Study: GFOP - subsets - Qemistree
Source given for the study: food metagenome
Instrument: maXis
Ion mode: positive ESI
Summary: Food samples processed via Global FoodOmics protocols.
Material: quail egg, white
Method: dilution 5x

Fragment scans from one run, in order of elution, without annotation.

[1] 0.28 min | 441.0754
80.9495;100.0
82.9468;28.5
159.0000;6.5
165.0148;5.6
177.0100;5.5
203.0538;31.5
225.0344;5.2
261.0116;28.2
263.0058;10.2
265.0126;5.4

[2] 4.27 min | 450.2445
89.0626;6.8
133.0868;9.1
447.2306;14.7
447.7351;13.0
450.2431;100.0

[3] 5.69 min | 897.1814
183.1521;23.7
201.1234;10.9
211.1474;14.0
213.1241;100.0
214.1279;13.7
229.1201;12.1
325.1871;38.2
327.1672;15.5
535.3298;14.6
537.3068;12.4

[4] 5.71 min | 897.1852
183.1515;15.8
211.1460;11.0
212.1058;9.1
213.1240;100.0
325.1889;22.0
326.1869;9.2
327.1661;13.1
535.3212;12.3
536.3264;8.6
537.3068;10.9

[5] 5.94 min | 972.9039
211.1466;15.7
212.1057;8.2
242.1522;7.5
325.1837;20.5
342.2392;9.4
439.2913;100.0
440.2956;27.2
535.3223;11.9
553.3298;8.2
763.4711;8.2

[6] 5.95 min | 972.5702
183.1502;12.0
211.1437;13.6
308.1982;9.4
325.1869;27.9
342.2388;13.9
439.2920;100.0
440.2948;26.1
535.3243;14.1
553.3320;11.2
763.4708;8.5

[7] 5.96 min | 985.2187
201.1234;43.9
229.1187;42.0
269.1251;30.2
316.1511;32.4
382.2094;20.5
439.2931;100.0
440.2962;27.9
879.8394;22.2
880.1702;43.1
880.5058;32.0

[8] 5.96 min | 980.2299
183.1505;10.4
201.1246;20.3
211.1452;14.1
229.1195;19.5
269.1250;10.6
325.1884;20.3
342.2408;11.4
439.2920;100.0
440.2971;24.8
495.2952;13.2

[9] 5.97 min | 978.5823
201.1255;14.2
211.1435;13.9
212.1035;12.3
229.1213;14.2
316.1496;13.7
325.1883;19.3
342.2397;14.5
439.2911;100.0
440.2949;29.2
553.3339;17.6

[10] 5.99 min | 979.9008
183.1506;21.8
211.1460;7.8
212.1046;13.2
229.1210;19.1
325.1878;18.5
342.2430;13.7
382.2077;10.9
439.2920;100.0
440.2985;17.4
553.3352;11.5

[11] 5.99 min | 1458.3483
439.2930;100.0
440.2935;26.8
553.3329;24.4
763.4769;16.2
764.4798;11.7
810.4354;7.9
973.6141;9.7
1079.6145;7.7
1207.6650;10.4
1208.6730;9.0

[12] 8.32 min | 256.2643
88.0621;3.3
88.0772;10.0
102.0919;7.7
116.1089;5.5
256.2637;100.0
